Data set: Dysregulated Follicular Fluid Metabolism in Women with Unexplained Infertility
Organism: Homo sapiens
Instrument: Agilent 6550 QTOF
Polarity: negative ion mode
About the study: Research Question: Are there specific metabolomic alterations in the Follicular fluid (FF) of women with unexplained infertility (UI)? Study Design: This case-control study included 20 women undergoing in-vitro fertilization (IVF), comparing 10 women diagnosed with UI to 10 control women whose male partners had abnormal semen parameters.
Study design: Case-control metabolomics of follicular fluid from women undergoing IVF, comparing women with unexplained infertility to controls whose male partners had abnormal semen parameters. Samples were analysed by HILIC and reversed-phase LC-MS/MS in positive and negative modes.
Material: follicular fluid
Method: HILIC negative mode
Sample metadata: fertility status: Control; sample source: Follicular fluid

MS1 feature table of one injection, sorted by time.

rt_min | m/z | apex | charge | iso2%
17.20 | 174.9428 | 1.4e3 | - | -
17.20 | 423.0801 | 1.3e3 | - | -
17.20 | 333.0978 | 1.3e3 | - | -
17.20 | 245.0915 | 1.2e3 | - | -
17.20 | 441.2430 | 1.1e3 | - | -
17.20 | 669.4454 | 1.1e3 | - | -
17.20 | 433.1651 | 1.1e3 | - | -
17.20 | 421.1472 | 9.6e2 | - | -
17.20 | 395.0924 | 9.3e2 | - | -
17.20 | 351.0867 | 8.6e2 | - | -
17.20 | 846.6376 | 7.8e2 | - | -
17.20 | 375.0905 | 7.2e2 | - | -
17.20 | 700.5917 | 6.7e2 | - | -
17.20 | 212.9660 | 6.4e2 | - | -
17.20 | 412.1052 | 6.4e2 | - | -
17.20 | 744.6171 | 6.1e2 | - | -
17.24 | 291.0264 | 1.3e3 | - | -
17.24 | 425.2487 | 1.2e3 | - | -
17.24 | 414.1041 | 1.0e3 | - | -
17.24 | 717.4954 | 1.0e3 | - | -
17.24 | 547.0672 | 9.7e2 | - | -
17.24 | 731.5117 | 9.6e2 | - | -
17.24 | 745.5263 | 7.4e2 | - | -
17.24 | 604.4513 | 6.1e2 | - | -
17.24 | 631.4952 | 6.0e2 | - | -
17.24 | 686.5889 | 5.6e2 | - | -
17.24 | 334.1354 | 5.4e2 | - | -
17.24 | 281.2424 | 5.0e2 | - | -
17.28 | 390.1169 | 1.6e3 | - | -
17.28 | 402.1245 | 1.4e3 | - | -
17.28 | 431.1643 | 1.3e3 | - | -
17.28 | 171.0095 | 9.5e2 | - | -
17.28 | 485.2707 | 9.1e2 | - | -
17.28 | 465.2962 | 9.0e2 | - | -
17.28 | 335.1207 | 8.7e2 | - | -
17.28 | 318.0562 | 8.2e2 | - | -
17.28 | 477.2067 | 7.5e2 | - | -
17.28 | 803.0235 | 6.9e2 | - | -
17.28 | 728.6219 | 6.8e2 | - | -
17.28 | 380.9811 | 6.4e2 | - | -
17.28 | 116.9923 | 5.9e2 | - | -
17.33 | 193.0482 | 1.4e3 | - | -
17.33 | 414.1370 | 1.2e3 | - | -
17.33 | 391.0944 | 1.1e3 | - | -
17.33 | 318.0882 | 9.0e2 | - | -
17.33 | 442.0955 | 9.0e2 | - | -
17.33 | 473.1749 | 8.7e2 | - | -
17.33 | 249.9697 | 8.4e2 | - | -
17.33 | 419.0696 | 6.9e2 | - | -
17.33 | 268.0793 | 6.9e2 | - | -
17.33 | 369.0916 | 6.4e2 | - | -
17.33 | 421.0875 | 6.3e2 | - | -
17.39 | 290.0579 | 1.4e3 | - | -
17.39 | 304.0549 | 1.3e3 | - | -
17.39 | 430.1301 | 1.2e3 | - | -
17.39 | 386.1423 | 1.0e3 | - | -
17.39 | 365.0384 | 9.3e2 | - | -
17.39 | 232.0592 | 8.6e2 | - | -
17.39 | 387.0920 | 8.3e2 | - | -
17.39 | 461.1571 | 8.2e2 | - | -
17.39 | 283.1037 | 8.2e2 | - | -
17.39 | 367.0490 | 6.9e2 | - | -
17.39 | 174.0535 | 6.3e2 | - | -
17.39 | 409.2194 | 6.2e2 | - | -
17.39 | 460.1642 | 5.8e2 | - | -
17.39 | 818.1324 | 5.5e2 | - | -
17.41 | 374.0793 | 1.3e3 | - | -
17.41 | 367.2323 | 1.2e3 | - | -
17.41 | 361.0948 | 1.1e3 | - | -
17.41 | 758.6551 | 6.5e2 | - | -
17.41 | 141.0626 | 6.3e2 | - | -
17.41 | 383.1685 | 6.2e2 | - | -
17.41 | 450.5618 | 5.2e2 | - | -
17.41 | 424.0866 | 4.9e2 | - | -
17.41 | 817.0163 | 4.8e2 | - | -
17.46 | 414.1298 | 1.5e3 | - | -
17.46 | 246.0510 | 1.3e3 | - | -
17.46 | 310.9830 | 1.3e3 | - | -
17.46 | 617.0468 | 9.8e2 | - | -
17.46 | 306.0544 | 7.9e2 | - | -
17.46 | 670.4484 | 4.2e2 | - | -
17.49 | 198.9489 | 1.6e3 | - | -
17.49 | 661.0017 | 5.9e2 | - | -
17.49 | 372.1271 | 5.1e2 | - | -
17.54 | 515.0523 | 8.8e2 | - | -
17.54 | 137.0288 | 7.1e2 | - | -
17.54 | 756.1304 | 6.6e2 | - | -
17.55 | 391.0888 | 9.8e2 | - | -
17.55 | 256.0546 | 4.8e2 | - | -
17.57 | 375.2661 | 1.1e3 | - | -
17.57 | 374.2367 | 7.4e2 | - | -
17.57 | 333.0948 | 7.2e2 | - | -
17.57 | 138.0159 | 5.0e2 | - | -
17.57 | 139.0004 | 4.9e2 | - | -
17.59 | 403.2977 | 1.5e3 | - | -
17.59 | 356.9891 | 6.2e2 | - | -
17.59 | 845.0071 | 5.3e2 | - | -
17.60 | 842.1251 | 1.5e3 | - | -
17.60 | 209.9287 | 6.5e2 | - | -
17.60 | 370.8615 | 6.0e2 | - | -
17.60 | 197.9548 | 5.4e2 | - | -
17.60 | 235.9144 | 5.0e2 | - | -
17.60 | 510.0521 | 4.7e2 | - | -
17.66 | 272.8773 | 9.0e2 | - | -
17.66 | 429.1850 | 6.3e2 | - | -
17.72 | 298.0287 | 1.1e3 | - | -
17.72 | 174.9476 | 1.0e3 | - | -
17.72 | 649.0543 | 9.2e2 | - | -
17.72 | 755.1277 | 8.1e2 | - | -
17.72 | 270.8911 | 7.0e2 | - | -
17.72 | 889.0139 | 5.0e2 | - | -
17.72 | 825.0003 | 4.9e2 | - | -
17.72 | 724.9980 | 4.6e2 | - | -
17.73 | 268.8951 | 9.9e2 | - | -
17.73 | 342.0179 | 9.1e2 | - | -
17.73 | 274.8744 | 9.0e2 | - | -
17.73 | 310.8945 | 8.2e2 | - | -
17.73 | 364.8818 | 6.7e2 | - | -
17.73 | 755.0007 | 6.4e2 | - | -
17.73 | 782.9940 | 5.5e2 | - | -
17.73 | 787.0033 | 5.3e2 | - | -
17.73 | 339.0258 | 5.2e2 | - | -
17.73 | 631.0014 | 5.2e2 | - | -
17.73 | 602.9989 | 4.7e2 | - | -
17.73 | 715.0140 | 4.4e2 | - | -
17.73 | 747.0075 | 4.3e2 | - | -
17.75 | 710.0868 | 1.4e3 | - | -
17.75 | 214.9086 | 1.3e3 | - | -
17.75 | 177.8979 | 9.1e2 | - | -
17.75 | 147.0045 | 7.6e2 | - | -
17.75 | 255.0432 | 7.2e2 | - | -
17.75 | 270.0350 | 7.0e2 | - | -
17.75 | 697.0016 | 6.4e2 | - | -
17.75 | 624.9993 | 5.9e2 | - | -
17.75 | 171.0137 | 5.7e2 | - | -
17.75 | 763.0175 | 5.3e2 | - | -
17.75 | 721.0022 | 5.3e2 | - | -
17.75 | 859.0175 | 5.3e2 | - | -
17.75 | 411.2195 | 5.0e2 | - | -
17.75 | 904.9997 | 4.9e2 | - | -
17.75 | 767.0126 | 4.9e2 | - | -
17.77 | 195.9003 | 9.4e2 | - | -
17.77 | 401.0695 | 6.8e2 | - | -
17.77 | 756.9948 | 5.8e2 | - | -
17.77 | 861.0036 | 5.3e2 | - | -
17.77 | 703.0117 | 5.3e2 | - | -
17.77 | 875.0157 | 5.3e2 | - | -
17.77 | 215.0020 | 5.0e2 | - | -
17.77 | 865.0186 | 4.9e2 | - | -
17.77 | 781.0113 | 4.7e2 | - | -
17.77 | 989.0197 | 4.3e2 | - | -
17.78 | 734.9964 | 6.0e2 | - | -
17.78 | 729.0002 | 5.7e2 | - | -
17.78 | 885.0022 | 5.4e2 | - | -
17.78 | 845.0241 | 5.4e2 | - | -
17.78 | 895.0044 | 5.3e2 | - | -
17.78 | 672.9941 | 5.0e2 | - | -
17.78 | 590.9947 | 4.0e2 | - | -
17.80 | 617.0519 | 9.2e2 | - | -
17.80 | 743.0032 | 6.8e2 | - | -
17.80 | 340.0391 | 6.1e2 | - | -
17.80 | 887.0034 | 5.3e2 | - | -
17.83 | 850.6415 | 6.2e2 | - | -
17.83 | 833.0100 | 5.7e2 | - | -
17.83 | 901.0029 | 5.0e2 | - | -
17.89 | 841.1271 | 1.2e3 | - | -
17.89 | 843.1263 | 8.9e2 | - | -
17.89 | 813.1327 | 7.4e2 | - | -
17.89 | 343.0655 | 6.5e2 | - | -
17.89 | 100.9229 | 6.4e2 | - | -
17.89 | 775.0007 | 6.3e2 | - | -
17.89 | 789.0037 | 6.0e2 | - | -
17.89 | 353.1915 | 5.5e2 | - | -
17.89 | 455.1627 | 4.5e2 | - | -
17.89 | 961.0168 | 4.2e2 | - | -
17.91 | 384.1279 | 7.9e2 | - | -
17.91 | 893.0143 | 7.9e2 | - | -
17.91 | 674.9983 | 6.5e2 | - | -
17.91 | 419.1175 | 6.3e2 | - | -
17.91 | 731.0135 | 6.0e2 | - | -
17.91 | 846.6270 | 5.6e2 | - | -
17.91 | 642.9976 | 5.6e2 | - | -
17.91 | 943.0055 | 5.6e2 | - | -
17.91 | 667.0051 | 5.5e2 | - | -
17.91 | 831.0051 | 5.3e2 | - | -
17.91 | 987.0092 | 5.2e2 | - | -
17.91 | 973.0291 | 5.0e2 | - | -
17.91 | 967.0363 | 4.9e2 | - | -
17.91 | 727.0117 | 4.7e2 | - | -
17.92 | 132.8961 | 1.5e3 | - | -
17.92 | 137.8879 | 1.1e3 | - | -
17.92 | 849.0114 | 6.3e2 | - | -
17.92 | 917.0045 | 5.5e2 | - | -
17.92 | 655.0013 | 5.5e2 | - | -
17.92 | 981.0085 | 5.5e2 | - | -
17.92 | 978.9982 | 4.7e2 | - | -
17.96 | 431.0801 | 1.3e3 | - | -
17.96 | 389.1105 | 1.1e3 | - | -
17.96 | 114.9305 | 8.5e2 | - | -
17.96 | 774.1417 | 8.2e2 | - | -
